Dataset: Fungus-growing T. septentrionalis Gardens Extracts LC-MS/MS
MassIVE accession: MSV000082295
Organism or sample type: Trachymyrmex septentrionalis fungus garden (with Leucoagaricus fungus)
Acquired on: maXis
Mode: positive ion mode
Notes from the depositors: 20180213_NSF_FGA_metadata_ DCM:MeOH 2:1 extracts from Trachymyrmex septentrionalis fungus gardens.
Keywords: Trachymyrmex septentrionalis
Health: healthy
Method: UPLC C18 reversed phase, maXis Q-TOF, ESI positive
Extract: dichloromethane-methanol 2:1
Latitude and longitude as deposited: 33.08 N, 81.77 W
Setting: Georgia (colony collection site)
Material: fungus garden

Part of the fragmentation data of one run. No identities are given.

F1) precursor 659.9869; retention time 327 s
# m/z	intensidad
114.093	9
133.065	11
135.081	100
137.136	10
174.100	8
175.082	12
209.117	89
210.119	13
272.980	9
274.939	9
314.254	19
325.187	39
346.013	9
415.131	12
421.032	9
426.951	12
430.018	11
439.041	8
478.007	8
493.265	16
494.192	9
557.186	8
561.992	8
568.868	9
602.025	17
612.507	9
622.018	13
640.315	11

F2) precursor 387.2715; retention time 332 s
# m/z	intensidad
132.070	12
136.922	4
137.094	6
163.117	9
185.046	12
185.097	5
288.238	7
299.144	5
303.053	9
306.767	9
341.076	5
343.174	4
347.073	5
348.161	5
367.301	5
387.269	100

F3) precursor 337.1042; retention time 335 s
# m/z	intensidad
151.037	13
167.992	11
173.146	13
193.021	8
224.126	11
251.111	14
259.158	8
284.946	10
330.101	12
331.199	8
337.102	100

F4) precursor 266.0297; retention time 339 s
# m/z	intensidad
109.014	8
136.017	8
146.018	9
148.016	6
162.034	30
164.883	7
166.983	100
167.988	64
168.992	7
172.952	10
175.976	9
176.016	5
179.073	9
180.998	12
182.004	46
184.832	6
205.125	6
207.989	5
224.015	93
225.019	22
226.021	14
228.083	5
266.027	7

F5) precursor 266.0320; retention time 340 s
# m/z	intensidad
102.103	15
131.014	11
148.021	14
162.037	16
163.041	11
166.987	30
167.993	57
182.014	24
190.030	10
191.038	11
204.097	7
223.974	8
224.018	100
224.103	7
225.020	9
225.092	6
226.010	8
245.010	5

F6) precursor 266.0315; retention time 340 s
# m/z	intensidad
109.084	12
109.885	7
148.020	31
162.035	20
163.042	14
164.037	9
166.986	63
167.011	22
167.997	65
169.000	11
176.014	12
180.996	7
182.004	42
183.012	7
203.987	12
223.096	10
224.021	100
224.985	7
225.030	40
226.009	13
226.040	10
251.884	8

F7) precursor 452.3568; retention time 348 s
# m/z	intensidad
100.115	8
156.084	5
161.098	4
175.148	4
191.150	9
191.196	4
203.144	22
273.128	5
281.091	4
297.184	7
299.127	4
335.263	6
353.246	100
354.248	32
440.198	5

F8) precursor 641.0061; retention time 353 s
# m/z	intensidad
125.990	51
156.029	35
241.099	30
253.137	39
255.936	44
277.048	65
281.156	40
313.219	26
329.991	59
343.330	39
348.855	27
387.117	30
389.083	34
400.235	37
454.732	34
464.182	43
483.247	39
511.137	39
539.285	30
557.042	27
560.062	36
561.025	44
581.401	29
584.006	34
602.027	100
603.027	67
622.008	69
635.405	27

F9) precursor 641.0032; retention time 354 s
# m/z	intensidad
184.912	20
235.022	9
278.854	7
281.204	12
290.153	11
292.197	14
301.943	7
316.881	7
336.774	11
352.942	8
353.130	15
435.974	10
490.688	9
501.122	13
507.286	8
527.061	12
534.942	9
540.829	11
541.984	9
581.085	8
598.951	11
601.944	12
602.014	100
603.010	21
611.313	9
619.964	9
620.967	13
622.008	11

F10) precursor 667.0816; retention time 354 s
# m/z	intensidad
540.002	14
622.031	100
623.030	13
624.021	4

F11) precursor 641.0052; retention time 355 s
# m/z	intensidad
205.129	11
251.016	13
263.926	10
266.252	16
296.162	11
396.686	21
398.747	17
401.258	11
430.194	18
434.988	11
447.178	15
453.987	10
516.680	12
518.115	18
564.030	18
576.637	11
582.022	17
596.937	10
596.972	10
602.043	100
603.024	15
604.135	12
607.386	13
622.033	11
623.979	10
625.011	21
631.022	17
638.988	11

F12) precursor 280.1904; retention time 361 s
# m/z	intensidad
109.101	6
119.089	4
150.093	12
152.106	9
178.119	8
195.087	28
224.126	100
225.130	15
280.187	66

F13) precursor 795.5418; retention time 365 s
# m/z	intensidad
169.080	5
176.973	5
261.218	5
331.096	7
335.177	4
451.323	3
469.120	4
479.689	5
498.220	5
507.094	4
511.103	4
539.997	6
543.113	5
555.032	5
556.007	4
604.023	4
644.158	5
687.056	5
691.351	4
697.927	5
711.907	4
713.908	5
729.925	5
734.375	5
753.918	4
766.371	4
791.563	4
795.538	100

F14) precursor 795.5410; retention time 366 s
# m/z	intensidad
245.229	9
262.959	5
284.203	7
303.027	7
311.263	8
375.139	6
375.252	7
376.998	11
439.171	6
449.192	6
473.137	5
510.305	5
512.262	6
523.246	11
540.254	12
564.920	6
574.379	7
601.370	5
602.068	5
618.958	8
671.332	6
679.987	5
690.916	5
695.159	6
713.923	5
731.968	6
792.457	7
795.549	100

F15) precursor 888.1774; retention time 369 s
# m/z	intensidad
198.146	9
211.111	6
261.131	9
267.157	100
267.232	8
268.167	12
283.020	9
284.086	10
387.150	8
425.305	7
499.343	7
504.339	8
521.068	6
524.052	6
549.271	7
557.790	6
558.969	8
564.534	7
570.312	7
588.030	9
633.271	9
644.005	34
645.031	6
645.975	8
708.279	6
779.005	9
805.860	8
886.486	6

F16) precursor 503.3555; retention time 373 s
# m/z	intensidad
127.077	12
140.074	7
167.994	10
170.109	12
205.092	9
216.187	6
220.967	12
267.176	7
268.982	5
273.973	11
277.143	7
277.291	13
284.899	8
317.218	6
334.979	7
385.087	11
388.248	6
389.056	8
391.126	6
415.217	6
447.251	6
461.322	5
500.224	10
500.271	7
503.359	100

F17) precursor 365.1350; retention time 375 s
# m/z	intensidad
97.102	11
105.032	12
148.034	6
164.067	5
210.989	4
236.029	3
243.099	11
244.100	3
254.923	7
262.801	5
284.186	4
284.288	6
309.145	6
365.140	100

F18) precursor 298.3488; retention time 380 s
# m/z	intensidad
142.080	9
145.097	10
155.087	7
156.184	8
158.189	8
176.927	8
186.223	12
186.236	13
187.226	6
195.125	7
253.120	5
254.095	7
298.353	100

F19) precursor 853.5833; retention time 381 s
# m/z	intensidad
117.085	8
121.095	5
152.890	7
161.106	6
196.097	4
330.044	6
348.968	6
401.180	6
427.166	5
480.285	3
509.170	4
511.047	4
521.261	4
521.304	5
576.520	5
592.984	3
610.905	6
654.163	3
680.016	3
689.025	5
734.394	3
738.484	3
771.892	10
775.425	5
793.470	10
795.303	6
851.517	3
853.584	100

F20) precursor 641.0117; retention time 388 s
# m/z	intensidad
134.093	42
135.052	34
185.085	41
258.256	46
285.144	23
303.233	45
313.265	25
315.233	54
317.206	43
340.282	28
342.207	37
351.180	27
387.311	41
400.193	40
456.016	29
479.056	26
495.236	31
505.311	50
542.893	23
551.140	39
557.159	24
580.292	48
602.002	70
603.010	25
604.027	40
638.316	30
639.314	46
641.007	100

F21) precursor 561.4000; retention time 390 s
# m/z	intensidad
111.074	15
123.071	14
189.007	5
233.089	5
245.079	8
267.002	13
278.173	10
287.119	15
288.923	10
344.230	8
345.962	7
379.114	8
380.243	9
450.091	10
499.050	9
544.346	9
559.345	10
561.403	100

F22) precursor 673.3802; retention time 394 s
# m/z	intensidad
101.061	16
111.043	34
111.069	23
112.046	14
141.080	18
155.074	100
156.084	14
173.079	96
176.078	15
184.082	16
193.143	18
211.138	16
217.112	48
255.140	15
255.163	29
273.165	19
307.269	16
345.166	16
384.023	18
401.208	19
428.184	19
445.268	15
503.726	19
527.272	15
600.244	19
613.281	17
626.011	15
673.389	38

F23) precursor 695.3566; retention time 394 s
# m/z	intensidad
111.039	2
175.113	2
176.060	2
229.152	2
237.211	2
246.947	2
255.091	2
255.151	3
285.030	2
308.040	2
329.196	2
331.162	3
332.958	1
362.167	2
370.285	2
433.242	2
437.015	2
445.226	2
448.185	3
515.077	1
579.172	2
595.389	2
598.510	2
617.955	2
631.424	1
636.165	1
652.326	2
695.362	100

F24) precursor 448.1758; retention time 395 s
# m/z	intensidad
131.088	5
147.114	10
163.013	8
177.074	7
185.141	10
210.064	5
224.106	6
232.041	20
233.170	8
247.124	10
281.095	7
284.064	5
294.026	6
297.087	7
314.211	6
331.166	8
358.181	9
362.069	5
381.211	8
388.250	7
389.161	8
393.295	6
394.150	6
404.182	34
405.170	12
406.190	8
427.187	6
448.173	100

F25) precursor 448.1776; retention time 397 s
# m/z	intensidad
99.078	15
107.083	15
109.110	15
117.069	18
135.120	12
145.108	14
147.104	13
149.064	15
149.139	12
165.014	13
166.125	17
171.105	14
173.140	12
210.058	12
212.108	14
219.206	13
232.027	14
236.156	12
244.125	12
254.167	17
329.251	15
341.172	14
404.128	18
404.166	46
404.206	100
405.209	27
409.355	15
427.364	12

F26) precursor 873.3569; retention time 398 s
# m/z	intensidad
404.195	23
405.194	5
448.177	100
449.181	30
450.179	7
451.189	5

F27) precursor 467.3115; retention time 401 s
# m/z	intensidad
123.120	4
153.097	7
165.113	7
166.117	7
219.090	5
235.102	5
244.083	7
253.130	6
286.025	4
295.119	3
339.133	8
339.186	4
340.183	6
343.210	6
347.243	3
351.012	6
357.179	13
365.181	4
370.354	4
375.181	10
393.186	7
394.211	4
411.205	6
420.286	6
446.260	6
449.270	7
465.314	5
467.311	100

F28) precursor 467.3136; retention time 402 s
# m/z	intensidad
132.983	8
153.097	8
213.135	19
227.148	23
261.065	9
273.122	9
287.215	16
309.999	14
331.159	11
356.106	17
357.179	12
358.175	12
368.197	12
375.184	11
376.189	15
385.173	8
393.130	8
393.189	8
395.983	15
407.237	10
408.027	15
411.211	7
449.277	4
467.310	100

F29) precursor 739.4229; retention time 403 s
# m/z	intensidad
133.084	12
191.111	14
209.214	16
330.159	13
338.206	10
347.980	10
357.129	12
431.072	14
432.314	14
435.286	18
448.165	18
453.266	12
465.123	12
478.012	11
494.219	10
503.086	10
512.299	10
524.965	22
562.679	15
599.480	19
600.526	13
622.038	14
623.356	17
665.381	11
665.439	27
709.024	11
737.559	14
739.420	100

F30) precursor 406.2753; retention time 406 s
# m/z	intensidad
105.037	6
105.070	7
133.084	8
140.037	6
153.011	6
161.100	8
171.026	6
191.143	100
192.144	17
214.087	14
214.112	5
223.110	13
232.122	6
237.066	4
237.226	5
239.142	44
240.142	8
267.091	7
289.157	5
303.041	7
312.205	4
337.829	6
